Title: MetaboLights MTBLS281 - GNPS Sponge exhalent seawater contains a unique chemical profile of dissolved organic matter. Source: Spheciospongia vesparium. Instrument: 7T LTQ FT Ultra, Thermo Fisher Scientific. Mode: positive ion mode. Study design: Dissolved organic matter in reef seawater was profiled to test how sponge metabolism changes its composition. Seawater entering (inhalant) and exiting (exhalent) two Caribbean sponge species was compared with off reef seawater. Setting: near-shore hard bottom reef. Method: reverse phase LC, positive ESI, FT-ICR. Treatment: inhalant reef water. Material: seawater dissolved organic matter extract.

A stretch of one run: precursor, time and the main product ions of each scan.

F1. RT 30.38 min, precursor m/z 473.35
peak_mz = 405.3508 | abundance = 432; peak_mz = 412.4106 | abundance = 818; peak_mz = 413.2383 | abundance = 6577; peak_mz = 415.3104 | abundance = 556; peak_mz = 427.2079 | abundance = 895; peak_mz = 428.2178 | abundance = 1016; peak_mz = 429.2551 | abundance = 953; peak_mz = 431.3001 | abundance = 10000; peak_mz = 455.2591 | abundance = 4690; peak_mz = 456.2465 | abundance = 1548

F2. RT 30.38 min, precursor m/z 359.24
peak_mz = 257.1695 | abundance = 879; peak_mz = 259.2122 | abundance = 900; peak_mz = 274.0564 | abundance = 1174; peak_mz = 286.2651 | abundance = 986; peak_mz = 288.0303 | abundance = 1379; peak_mz = 297.1061 | abundance = 1317; peak_mz = 298.0758 | abundance = 975; peak_mz = 299.1266 | abundance = 1036; peak_mz = 300.1310 | abundance = 1506; peak_mz = 313.3280 | abundance = 1615; peak_mz = 314.2133 | abundance = 2150; peak_mz = 315.2487 | abundance = 2117; peak_mz = 316.2210 | abundance = 2185; peak_mz = 317.1029 | abundance = 1466; peak_mz = 318.1988 | abundance = 1121; peak_mz = 327.3490 | abundance = 949; peak_mz = 328.2296 | abundance = 816; peak_mz = 331.2137 | abundance = 1453; peak_mz = 332.1420 | abundance = 2288; peak_mz = 341.1734 | abundance = 10000; peak_mz = 342.2556 | abundance = 6362; peak_mz = 343.1736 | abundance = 900

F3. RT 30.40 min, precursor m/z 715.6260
peak_mz = 289.1594 | abundance = 1676; peak_mz = 315.2130 | abundance = 1292; peak_mz = 351.0041 | abundance = 1410; peak_mz = 363.3118 | abundance = 1807; peak_mz = 367.3097 | abundance = 3184; peak_mz = 389.3088 | abundance = 2251; peak_mz = 413.1664 | abundance = 1257; peak_mz = 443.9910 | abundance = 1315; peak_mz = 481.9907 | abundance = 2158; peak_mz = 506.5526 | abundance = 2091; peak_mz = 571.4854 | abundance = 1203; peak_mz = 595.5878 | abundance = 2690; peak_mz = 614.4670 | abundance = 1633; peak_mz = 626.9152 | abundance = 1615; peak_mz = 639.5778 | abundance = 1219; peak_mz = 654.9653 | abundance = 1470; peak_mz = 657.3770 | abundance = 3091; peak_mz = 672.3649 | abundance = 2346; peak_mz = 674.4979 | abundance = 1580; peak_mz = 679.2369 | abundance = 1477; peak_mz = 697.2794 | abundance = 10000; peak_mz = 698.2640 | abundance = 3726

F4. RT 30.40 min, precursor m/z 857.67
peak_mz = 363.3563 | abundance = 1993; peak_mz = 373.1801 | abundance = 1467; peak_mz = 413.3401 | abundance = 1958; peak_mz = 445.2172 | abundance = 1655; peak_mz = 482.2167 | abundance = 1499; peak_mz = 503.3572 | abundance = 2355; peak_mz = 510.2150 | abundance = 1536; peak_mz = 648.4044 | abundance = 2656; peak_mz = 675.3340 | abundance = 1685; peak_mz = 720.9702 | abundance = 2097; peak_mz = 725.3373 | abundance = 7191; peak_mz = 756.4606 | abundance = 3755; peak_mz = 757.5357 | abundance = 5983; peak_mz = 773.4742 | abundance = 1501; peak_mz = 795.1830 | abundance = 2285; peak_mz = 805.5965 | abundance = 4226; peak_mz = 811.4000 | abundance = 1711; peak_mz = 813.6948 | abundance = 3188; peak_mz = 815.3506 | abundance = 10000; peak_mz = 815.8562 | abundance = 2260; peak_mz = 825.5541 | abundance = 1613; peak_mz = 839.2614 | abundance = 4027

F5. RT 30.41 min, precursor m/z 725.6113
peak_mz = 388.0284 | abundance = 1065; peak_mz = 388.9531 | abundance = 1187; peak_mz = 431.0015 | abundance = 10000; peak_mz = 432.1784 | abundance = 5977; peak_mz = 448.2710 | abundance = 939; peak_mz = 460.1835 | abundance = 1076; peak_mz = 472.1305 | abundance = 2080; peak_mz = 539.4483 | abundance = 986; peak_mz = 588.1957 | abundance = 1057; peak_mz = 611.1623 | abundance = 1120; peak_mz = 630.1229 | abundance = 1704; peak_mz = 639.4611 | abundance = 852; peak_mz = 640.0363 | abundance = 846; peak_mz = 658.4178 | abundance = 1265; peak_mz = 659.0119 | abundance = 1104; peak_mz = 666.7350 | abundance = 1003; peak_mz = 667.3932 | abundance = 1113; peak_mz = 680.5193 | abundance = 1919; peak_mz = 682.7110 | abundance = 1906; peak_mz = 690.7726 | abundance = 853; peak_mz = 708.3761 | abundance = 1810; peak_mz = 708.9691 | abundance = 900

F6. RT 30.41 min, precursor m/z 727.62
peak_mz = 364.0121 | abundance = 1033; peak_mz = 398.3158 | abundance = 1461; peak_mz = 404.1685 | abundance = 1133; peak_mz = 421.3194 | abundance = 1823; peak_mz = 431.1387 | abundance = 1478; peak_mz = 433.1139 | abundance = 5161; peak_mz = 445.0221 | abundance = 2537; peak_mz = 445.9656 | abundance = 1104; peak_mz = 495.6618 | abundance = 1415; peak_mz = 566.2996 | abundance = 1015; peak_mz = 590.9110 | abundance = 1245; peak_mz = 625.6528 | abundance = 1223; peak_mz = 656.3282 | abundance = 1220; peak_mz = 665.8271 | abundance = 1674; peak_mz = 667.3835 | abundance = 2428; peak_mz = 681.7283 | abundance = 2556; peak_mz = 691.1914 | abundance = 1796; peak_mz = 699.5774 | abundance = 4275; peak_mz = 703.5731 | abundance = 988; peak_mz = 709.2510 | abundance = 4692; peak_mz = 710.0392 | abundance = 1857; peak_mz = 727.6232 | abundance = 10000

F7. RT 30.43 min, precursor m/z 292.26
peak_mz = 219.1893 | abundance = 10000; peak_mz = 232.0670 | abundance = 945; peak_mz = 233.0972 | abundance = 415; peak_mz = 246.2258 | abundance = 518; peak_mz = 247.1735 | abundance = 411; peak_mz = 250.2247 | abundance = 428; peak_mz = 264.0944 | abundance = 475; peak_mz = 265.1598 | abundance = 414; peak_mz = 274.1416 | abundance = 3330; peak_mz = 275.1071 | abundance = 1729

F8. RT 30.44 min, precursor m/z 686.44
peak_mz = 314.3515 | abundance = 3309; peak_mz = 352.3161 | abundance = 3897; peak_mz = 379.2681 | abundance = 2981; peak_mz = 379.9717 | abundance = 4114; peak_mz = 393.3180 | abundance = 7339; peak_mz = 409.8470 | abundance = 2963; peak_mz = 430.8858 | abundance = 2768; peak_mz = 472.1329 | abundance = 3134; peak_mz = 512.9668 | abundance = 3571; peak_mz = 560.5981 | abundance = 3621; peak_mz = 611.5818 | abundance = 6787; peak_mz = 614.3861 | abundance = 2977; peak_mz = 618.1506 | abundance = 4211; peak_mz = 626.5239 | abundance = 8768; peak_mz = 639.7598 | abundance = 10000; peak_mz = 640.5172 | abundance = 3337; peak_mz = 643.3333 | abundance = 3440; peak_mz = 650.2158 | abundance = 3903; peak_mz = 651.5036 | abundance = 2985; peak_mz = 655.4701 | abundance = 4064; peak_mz = 667.4275 | abundance = 3655; peak_mz = 669.1733 | abundance = 4952

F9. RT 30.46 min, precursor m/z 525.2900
peak_mz = 265.2775 | abundance = 2027; peak_mz = 339.2341 | abundance = 2159; peak_mz = 394.8199 | abundance = 1770; peak_mz = 411.1082 | abundance = 2492; peak_mz = 437.3983 | abundance = 1741; peak_mz = 451.0386 | abundance = 2927; peak_mz = 454.0527 | abundance = 1607; peak_mz = 469.3250 | abundance = 3085; peak_mz = 470.2736 | abundance = 2275; peak_mz = 479.2141 | abundance = 2234; peak_mz = 480.1353 | abundance = 3285; peak_mz = 480.8899 | abundance = 4026; peak_mz = 481.4248 | abundance = 4525; peak_mz = 488.9897 | abundance = 2608; peak_mz = 495.4269 | abundance = 2109; peak_mz = 496.1825 | abundance = 1788; peak_mz = 497.1142 | abundance = 4147; peak_mz = 506.2942 | abundance = 2829; peak_mz = 507.2193 | abundance = 10000; peak_mz = 507.8265 | abundance = 2273; peak_mz = 508.4039 | abundance = 3872; peak_mz = 516.7470 | abundance = 1611

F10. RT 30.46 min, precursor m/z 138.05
peak_mz = 71.0937 | abundance = 271; peak_mz = 81.9096 | abundance = 352; peak_mz = 94.9554 | abundance = 304; peak_mz = 95.9352 | abundance = 2000; peak_mz = 106.0372 | abundance = 94; peak_mz = 107.1189 | abundance = 98; peak_mz = 109.8750 | abundance = 2290; peak_mz = 111.0060 | abundance = 1385; peak_mz = 121.0538 | abundance = 1407; peak_mz = 122.8661 | abundance = 356; peak_mz = 138.0486 | abundance = 10000

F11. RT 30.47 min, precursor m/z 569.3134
peak_mz = 303.2227 | abundance = 1056; peak_mz = 352.2253 | abundance = 1842; peak_mz = 359.1986 | abundance = 884; peak_mz = 385.9635 | abundance = 1141; peak_mz = 395.1643 | abundance = 1231; peak_mz = 404.3626 | abundance = 877; peak_mz = 442.2708 | abundance = 1358; peak_mz = 448.2699 | abundance = 1800; peak_mz = 453.2513 | abundance = 1019; peak_mz = 465.5033 | abundance = 1521; peak_mz = 493.4265 | abundance = 1201; peak_mz = 498.6515 | abundance = 982; peak_mz = 510.4461 | abundance = 2342; peak_mz = 523.0765 | abundance = 2863; peak_mz = 525.2182 | abundance = 2933; peak_mz = 540.1215 | abundance = 1380; peak_mz = 541.0721 | abundance = 1511; peak_mz = 542.1232 | abundance = 3303; peak_mz = 550.3900 | abundance = 1856; peak_mz = 551.1529 | abundance = 10000; peak_mz = 552.0704 | abundance = 4012; peak_mz = 552.6237 | abundance = 882

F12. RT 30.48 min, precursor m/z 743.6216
peak_mz = 338.2075 | abundance = 1428; peak_mz = 354.0038 | abundance = 1062; peak_mz = 474.8393 | abundance = 1895; peak_mz = 475.3963 | abundance = 1423; peak_mz = 487.5757 | abundance = 1160; peak_mz = 489.5216 | abundance = 1873; peak_mz = 509.4779 | abundance = 1763; peak_mz = 560.1979 | abundance = 1027; peak_mz = 570.1992 | abundance = 955; peak_mz = 600.2708 | abundance = 1857; peak_mz = 640.5718 | abundance = 1285; peak_mz = 663.2443 | abundance = 935; peak_mz = 685.4353 | abundance = 1099; peak_mz = 697.0602 | abundance = 3254; peak_mz = 697.8406 | abundance = 2167; peak_mz = 699.3541 | abundance = 1643; peak_mz = 699.8975 | abundance = 1093; peak_mz = 700.4734 | abundance = 1998; peak_mz = 701.6700 | abundance = 1842; peak_mz = 714.6147 | abundance = 1646; peak_mz = 725.3685 | abundance = 10000; peak_mz = 726.3427 | abundance = 1389

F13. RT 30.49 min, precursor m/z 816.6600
peak_mz = 343.1818 | abundance = 1001; peak_mz = 400.2543 | abundance = 880; peak_mz = 429.3749 | abundance = 1287; peak_mz = 444.0970 | abundance = 1293; peak_mz = 462.2702 | abundance = 1334; peak_mz = 474.2280 | abundance = 2905; peak_mz = 534.4380 | abundance = 1661; peak_mz = 535.1480 | abundance = 899; peak_mz = 545.3683 | abundance = 963; peak_mz = 696.4518 | abundance = 895; peak_mz = 710.5292 | abundance = 884; peak_mz = 718.1085 | abundance = 2327; peak_mz = 725.3658 | abundance = 920; peak_mz = 730.9705 | abundance = 1242; peak_mz = 757.1198 | abundance = 2733; peak_mz = 758.3956 | abundance = 10000; peak_mz = 758.9475 | abundance = 1057; peak_mz = 774.2676 | abundance = 3701; peak_mz = 778.5325 | abundance = 1624; peak_mz = 788.1997 | abundance = 3884; peak_mz = 798.5049 | abundance = 3619; peak_mz = 800.6845 | abundance = 2934

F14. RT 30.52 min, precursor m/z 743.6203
peak_mz = 341.1459 | abundance = 1124; peak_mz = 378.3531 | abundance = 1248; peak_mz = 380.3279 | abundance = 1611; peak_mz = 385.2757 | abundance = 2068; peak_mz = 392.8666 | abundance = 1715; peak_mz = 398.3301 | abundance = 1918; peak_mz = 417.1370 | abundance = 3008; peak_mz = 433.2263 | abundance = 1236; peak_mz = 453.5525 | abundance = 1332; peak_mz = 592.3181 | abundance = 2086; peak_mz = 617.3859 | abundance = 1460; peak_mz = 634.2944 | abundance = 1401; peak_mz = 659.4403 | abundance = 1078; peak_mz = 684.3204 | abundance = 1133; peak_mz = 700.1063 | abundance = 2632; peak_mz = 705.1827 | abundance = 964; peak_mz = 708.2488 | abundance = 2445; peak_mz = 709.0353 | abundance = 2847; peak_mz = 709.6376 | abundance = 963; peak_mz = 717.3052 | abundance = 1317; peak_mz = 726.4412 | abundance = 10000; peak_mz = 727.3839 | abundance = 5264

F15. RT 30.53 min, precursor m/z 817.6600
peak_mz = 299.1602 | abundance = 1436; peak_mz = 338.1326 | abundance = 1370; peak_mz = 415.2965 | abundance = 1986; peak_mz = 470.4074 | abundance = 2097; peak_mz = 479.3180 | abundance = 3527; peak_mz = 492.3658 | abundance = 2277; peak_mz = 507.4726 | abundance = 1622; peak_mz = 515.8052 | abundance = 1439; peak_mz = 565.2595 | abundance = 1343; peak_mz = 643.2666 | abundance = 1695; peak_mz = 657.4954 | abundance = 2507; peak_mz = 726.9538 | abundance = 3676; peak_mz = 731.3215 | abundance = 1689; peak_mz = 749.2921 | abundance = 1887; peak_mz = 758.3411 | abundance = 1733; peak_mz = 759.5399 | abundance = 10000; peak_mz = 760.6630 | abundance = 2229; peak_mz = 773.3741 | abundance = 2043; peak_mz = 775.1405 | abundance = 6692; peak_mz = 776.6518 | abundance = 1592; peak_mz = 799.4271 | abundance = 3868; peak_mz = 800.2999 | abundance = 2040

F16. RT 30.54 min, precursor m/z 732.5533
peak_mz = 357.1055 | abundance = 5210; peak_mz = 370.1300 | abundance = 8117; peak_mz = 415.2559 | abundance = 2508; peak_mz = 420.4556 | abundance = 6509; peak_mz = 428.2487 | abundance = 2799; peak_mz = 449.1745 | abundance = 4239; peak_mz = 472.3507 | abundance = 2649; peak_mz = 494.1647 | abundance = 3953; peak_mz = 496.4849 | abundance = 5233; peak_mz = 512.3436 | abundance = 2656; peak_mz = 547.3187 | abundance = 3173; peak_mz = 548.8972 | abundance = 2810; peak_mz = 582.0938 | abundance = 3720; peak_mz = 596.3131 | abundance = 2641; peak_mz = 607.0840 | abundance = 4721; peak_mz = 614.2465 | abundance = 4190; peak_mz = 617.8023 | abundance = 2631; peak_mz = 618.4000 | abundance = 2513; peak_mz = 620.2022 | abundance = 5256; peak_mz = 689.2980 | abundance = 10000; peak_mz = 697.1152 | abundance = 2556; peak_mz = 714.6197 | abundance = 2546

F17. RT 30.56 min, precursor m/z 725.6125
peak_mz = 218.9887 | abundance = 1388; peak_mz = 430.4764 | abundance = 569; peak_mz = 431.1483 | abundance = 10000; peak_mz = 437.9164 | abundance = 633; peak_mz = 447.0836 | abundance = 716; peak_mz = 448.7891 | abundance = 1077; peak_mz = 472.3219 | abundance = 2236; peak_mz = 473.1219 | abundance = 757; peak_mz = 480.2734 | abundance = 1014; peak_mz = 549.4836 | abundance = 618; peak_mz = 559.3530 | abundance = 602; peak_mz = 588.6515 | abundance = 622; peak_mz = 593.0786 | abundance = 670; peak_mz = 639.4615 | abundance = 531; peak_mz = 657.3537 | abundance = 881; peak_mz = 665.1387 | abundance = 693; peak_mz = 679.6095 | abundance = 1234; peak_mz = 681.2959 | abundance = 988; peak_mz = 682.9080 | abundance = 1101; peak_mz = 683.4943 | abundance = 1071; peak_mz = 697.4238 | abundance = 749; peak_mz = 707.1869 | abundance = 2400

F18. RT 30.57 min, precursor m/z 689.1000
peak_mz = 215.1698 | abundance = 3306; peak_mz = 298.1494 | abundance = 5327; peak_mz = 332.0164 | abundance = 2686; peak_mz = 382.1739 | abundance = 3118; peak_mz = 485.3832 | abundance = 2673; peak_mz = 500.3113 | abundance = 2722; peak_mz = 513.3464 | abundance = 2856; peak_mz = 519.3602 | abundance = 3689; peak_mz = 567.1545 | abundance = 2542; peak_mz = 598.9828 | abundance = 7207; peak_mz = 608.1307 | abundance = 2690; peak_mz = 615.8509 | abundance = 2238; peak_mz = 621.4495 | abundance = 2272; peak_mz = 639.8951 | abundance = 2159; peak_mz = 641.9485 | abundance = 2656; peak_mz = 643.4283 | abundance = 3726; peak_mz = 644.3453 | abundance = 4290; peak_mz = 645.4224 | abundance = 3462; peak_mz = 652.9017 | abundance = 6416; peak_mz = 669.9378 | abundance = 6743; peak_mz = 670.4574 | abundance = 9683; peak_mz = 671.2078 | abundance = 10000

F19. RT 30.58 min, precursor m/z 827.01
peak_mz = 308.1130 | abundance = 4099; peak_mz = 391.9783 | abundance = 2622; peak_mz = 396.4796 | abundance = 3016; peak_mz = 401.0079 | abundance = 3070; peak_mz = 404.2296 | abundance = 4060; peak_mz = 409.3329 | abundance = 4099; peak_mz = 440.0302 | abundance = 5512; peak_mz = 455.3114 | abundance = 3951; peak_mz = 515.4877 | abundance = 3179; peak_mz = 516.2455 | abundance = 3471; peak_mz = 545.6595 | abundance = 5473; peak_mz = 559.4067 | abundance = 2692; peak_mz = 564.1660 | abundance = 3805; peak_mz = 565.0786 | abundance = 3154; peak_mz = 615.2237 | abundance = 3214; peak_mz = 721.4178 | abundance = 3864; peak_mz = 724.2137 | abundance = 3575; peak_mz = 780.2683 | abundance = 3026; peak_mz = 781.0984 | abundance = 5186; peak_mz = 784.7481 | abundance = 5933; peak_mz = 808.6049 | abundance = 10000; peak_mz = 809.3347 | abundance = 3550

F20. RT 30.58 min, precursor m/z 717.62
peak_mz = 385.1687 | abundance = 2389; peak_mz = 391.1474 | abundance = 5894; peak_mz = 398.1183 | abundance = 4495; peak_mz = 406.0169 | abundance = 2612; peak_mz = 571.1640 | abundance = 3547; peak_mz = 577.7684 | abundance = 3540; peak_mz = 585.4690 | abundance = 2864; peak_mz = 604.3881 | abundance = 3743; peak_mz = 607.3472 | abundance = 2272; peak_mz = 613.2279 | abundance = 3325; peak_mz = 643.2147 | abundance = 4536; peak_mz = 648.7778 | abundance = 2791; peak_mz = 649.3174 | abundance = 3904; peak_mz = 654.3585 | abundance = 2915; peak_mz = 673.2396 | abundance = 3601; peak_mz = 674.1390 | abundance = 2148; peak_mz = 675.5724 | abundance = 1934; peak_mz = 685.2545 | abundance = 4189; peak_mz = 689.6252 | abundance = 3621; peak_mz = 699.2534 | abundance = 10000; peak_mz = 700.0483 | abundance = 5684; peak_mz = 712.3718 | abundance = 2278

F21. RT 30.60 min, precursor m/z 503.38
peak_mz = 193.0620 | abundance = 1250; peak_mz = 207.1663 | abundance = 617; peak_mz = 281.0304 | abundance = 958; peak_mz = 317.1393 | abundance = 649; peak_mz = 332.1013 | abundance = 725; peak_mz = 343.1804 | abundance = 757; peak_mz = 414.3430 | abundance = 690; peak_mz = 421.1915 | abundance = 634; peak_mz = 423.3272 | abundance = 700; peak_mz = 429.2133 | abundance = 1461; peak_mz = 435.2426 | abundance = 1147; peak_mz = 443.3001 | abundance = 668; peak_mz = 444.9389 | abundance = 1375; peak_mz = 457.2005 | abundance = 629; peak_mz = 459.2621 | abundance = 1569; peak_mz = 460.1685 | abundance = 1866; peak_mz = 461.4405 | abundance = 963; peak_mz = 462.2504 | abundance = 685; peak_mz = 467.0285 | abundance = 928; peak_mz = 485.2130 | abundance = 3367; peak_mz = 486.2030 | abundance = 3547; peak_mz = 487.2454 | abundance = 10000

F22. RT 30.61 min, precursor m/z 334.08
peak_mz = 219.2076 | abundance = 1006; peak_mz = 256.1220 | abundance = 1308; peak_mz = 260.2026 | abundance = 943; peak_mz = 266.0646 | abundance = 1377; peak_mz = 271.2334 | abundance = 2278; peak_mz = 272.1577 | abundance = 1437; peak_mz = 273.1345 | abundance = 1783; peak_mz = 274.3159 | abundance = 1914; peak_mz = 275.1037 | abundance = 1499; peak_mz = 287.1459 | abundance = 2053; peak_mz = 288.1659 | abundance = 3560; peak_mz = 288.9908 | abundance = 1615; peak_mz = 290.1624 | abundance = 965; peak_mz = 291.1247 | abundance = 1126; peak_mz = 292.2461 | abundance = 1968; peak_mz = 293.2194 | abundance = 1061; peak_mz = 305.1905 | abundance = 2896; peak_mz = 306.1512 | abundance = 4631; peak_mz = 307.2350 | abundance = 1130; peak_mz = 315.2402 | abundance = 5246; peak_mz = 316.1681 | abundance = 10000; peak_mz = 317.1981 | abundance = 1082

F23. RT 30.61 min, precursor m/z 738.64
peak_mz = 264.2433 | abundance = 1257; peak_mz = 352.2538 | abundance = 2021; peak_mz = 356.0931 | abundance = 1317; peak_mz = 395.3004 | abundance = 1204; peak_mz = 399.1968 | abundance = 974; peak_mz = 414.9139 | abundance = 1000; peak_mz = 425.1607 | abundance = 1010; peak_mz = 493.3083 | abundance = 1151; peak_mz = 507.0738 | abundance = 1044; peak_mz = 551.1367 | abundance = 2144; peak_mz = 591.5679 | abundance = 2235; peak_mz = 592.1431 | abundance = 1307; peak_mz = 621.8145 | abundance = 966; peak_mz = 651.3376 | abundance = 964; peak_mz = 652.0320 | abundance = 1086; peak_mz = 669.6372 | abundance = 1792; peak_mz = 681.4349 | abundance = 1462; peak_mz = 690.6693 | abundance = 1306; peak_mz = 692.4080 | abundance = 2043; peak_mz = 702.1976 | abundance = 1088; peak_mz = 720.3124 | abundance = 10000; peak_mz = 721.2926 | abundance = 2184

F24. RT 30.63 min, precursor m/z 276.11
peak_mz = 133.9942 | abundance = 661; peak_mz = 137.9691 | abundance = 603; peak_mz = 162.0260 | abundance = 625; peak_mz = 188.2076 | abundance = 589; peak_mz = 190.0299 | abundance = 951; peak_mz = 202.2245 | abundance = 696; peak_mz = 203.1743 | abundance = 899; peak_mz = 204.1773 | abundance = 1071; peak_mz = 216.2195 | abundance = 1056; peak_mz = 217.2471 | abundance = 1399; peak_mz = 218.0737 | abundance = 1095; peak_mz = 230.1814 | abundance = 1927; peak_mz = 231.1369 | abundance = 700; peak_mz = 232.2570 | abundance = 1402; peak_mz = 233.1743 | abundance = 1894; peak_mz = 234.2448 | abundance = 1019; peak_mz = 244.2668 | abundance = 743; peak_mz = 246.2440 | abundance = 992; peak_mz = 248.0876 | abundance = 1250; peak_mz = 257.0835 | abundance = 1340; peak_mz = 258.1596 | abundance = 10000; peak_mz = 259.1125 | abundance = 2583

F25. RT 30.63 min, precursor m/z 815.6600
peak_mz = 370.9138 | abundance = 630; peak_mz = 400.3228 | abundance = 557; peak_mz = 457.2569 | abundance = 465; peak_mz = 567.2393 | abundance = 428; peak_mz = 611.3937 | abundance = 420; peak_mz = 655.1085 | abundance = 619; peak_mz = 725.7302 | abundance = 1268; peak_mz = 729.3770 | abundance = 602; peak_mz = 757.3494 | abundance = 10000; peak_mz = 771.5610 | abundance = 438; peak_mz = 773.5125 | abundance = 1639; peak_mz = 775.0225 | abundance = 473; peak_mz = 776.2906 | abundance = 625; peak_mz = 779.7052 | abundance = 996; peak_mz = 797.4705 | abundance = 1480; peak_mz = 799.4036 | abundance = 754

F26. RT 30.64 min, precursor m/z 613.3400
peak_mz = 293.2038 | abundance = 2158; peak_mz = 315.2394 | abundance = 1710; peak_mz = 385.1275 | abundance = 1715; peak_mz = 427.0507 | abundance = 1848; peak_mz = 432.3726 | abundance = 2272; peak_mz = 473.7024 | abundance = 3421; peak_mz = 476.5193 | abundance = 2662; peak_mz = 484.3616 | abundance = 1594; peak_mz = 551.1463 | abundance = 2003; peak_mz = 553.2004 | abundance = 4681; peak_mz = 557.3232 | abundance = 1835; peak_mz = 565.1015 | abundance = 1800; peak_mz = 567.1702 | abundance = 3662; peak_mz = 569.2745 | abundance = 2380; peak_mz = 570.2798 | abundance = 2961; peak_mz = 576.5989 | abundance = 3017; peak_mz = 577.3898 | abundance = 1756; peak_mz = 582.3730 | abundance = 4241; peak_mz = 583.2823 | abundance = 2573; peak_mz = 595.1266 | abundance = 10000; peak_mz = 596.1631 | abundance = 5293; peak_mz = 599.0027 | abundance = 1510

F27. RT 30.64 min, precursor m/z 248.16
peak_mz = 122.0300 | abundance = 663; peak_mz = 134.0350 | abundance = 747; peak_mz = 135.1388 | abundance = 690; peak_mz = 162.1051 | abundance = 1179; peak_mz = 166.1283 | abundance = 851; peak_mz = 174.1734 | abundance = 713; peak_mz = 178.1375 | abundance = 824; peak_mz = 188.0702 | abundance = 1033; peak_mz = 189.0463 | abundance = 2600; peak_mz = 190.1054 | abundance = 2255; peak_mz = 191.9428 | abundance = 1065; peak_mz = 203.0745 | abundance = 1130; peak_mz = 203.9855 | abundance = 2084; peak_mz = 205.1735 | abundance = 3221; peak_mz = 206.0170 | abundance = 3386; peak_mz = 207.1394 | abundance = 2800; peak_mz = 208.2415 | abundance = 852; peak_mz = 212.0934 | abundance = 943; peak_mz = 220.0996 | abundance = 2343; peak_mz = 230.0700 | abundance = 10000; peak_mz = 231.1085 | abundance = 3700; peak_mz = 232.8718 | abundance = 1903

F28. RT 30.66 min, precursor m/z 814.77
peak_mz = 290.3528 | abundance = 3515; peak_mz = 342.1622 | abundance = 6365; peak_mz = 354.2294 | abundance = 2551; peak_mz = 375.0760 | abundance = 4765; peak_mz = 418.0858 | abundance = 2964; peak_mz = 428.1634 | abundance = 3913; peak_mz = 478.2566 | abundance = 3575; peak_mz = 495.2006 | abundance = 3295; peak_mz = 500.2488 | abundance = 2499; peak_mz = 547.3381 | abundance = 3603; peak_mz = 610.1614 | abundance = 2872; peak_mz = 611.3271 | abundance = 3090; peak_mz = 626.0704 | abundance = 3363; peak_mz = 716.0121 | abundance = 3821; peak_mz = 745.9903 | abundance = 3533; peak_mz = 754.3860 | abundance = 10000; peak_mz = 756.3834 | abundance = 3665; peak_mz = 767.8063 | abundance = 5093; peak_mz = 770.4959 | abundance = 3443; peak_mz = 779.5811 | abundance = 2759; peak_mz = 782.3034 | abundance = 3285; peak_mz = 796.1047 | abundance = 4757

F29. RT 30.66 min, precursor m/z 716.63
peak_mz = 244.2595 | abundance = 2103; peak_mz = 366.8913 | abundance = 2900; peak_mz = 402.3019 | abundance = 2615; peak_mz = 478.3922 | abundance = 1754; peak_mz = 479.1732 | abundance = 2467; peak_mz = 500.7686 | abundance = 2224; peak_mz = 528.4368 | abundance = 1932; peak_mz = 587.9628 | abundance = 3096; peak_mz = 588.5060 | abundance = 3420; peak_mz = 613.2376 | abundance = 2102; peak_mz = 619.0151 | abundance = 1769; peak_mz = 632.2383 | abundance = 3223; peak_mz = 634.1506 | abundance = 2576; peak_mz = 648.0499 | abundance = 1871; peak_mz = 649.2625 | abundance = 1946; peak_mz = 669.6544 | abundance = 2830; peak_mz = 672.3867 | abundance = 4414; peak_mz = 673.3123 | abundance = 2322; peak_mz = 687.2907 | abundance = 2524; peak_mz = 688.6124 | abundance = 1790; peak_mz = 698.1945 | abundance = 3230; peak_mz = 699.4121 | abundance = 10000

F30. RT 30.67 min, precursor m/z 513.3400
peak_mz = 266.1161 | abundance = 1064; peak_mz = 276.1839 | abundance = 1444; peak_mz = 319.0397 | abundance = 1002; peak_mz = 367.7846 | abundance = 858; peak_mz = 415.2689 | abundance = 1699; peak_mz = 419.1168 | abundance = 1537; peak_mz = 424.4866 | abundance = 956; peak_mz = 428.1541 | abundance = 1776; peak_mz = 441.3316 | abundance = 1450; peak_mz = 451.3883 | abundance = 3147; peak_mz = 453.1432 | abundance = 1102; peak_mz = 468.1662 | abundance = 1919; peak_mz = 469.2675 | abundance = 6924; peak_mz = 470.3245 | abundance = 946; peak_mz = 471.2417 | abundance = 870; peak_mz = 472.1760 | abundance = 2161; peak_mz = 485.2016 | abundance = 1290; peak_mz = 486.3734 | abundance = 1625; peak_mz = 495.3130 | abundance = 10000; peak_mz = 496.3143 | abundance = 5864; peak_mz = 497.2072 | abundance = 1261; peak_mz = 513.3433 | abundance = 914
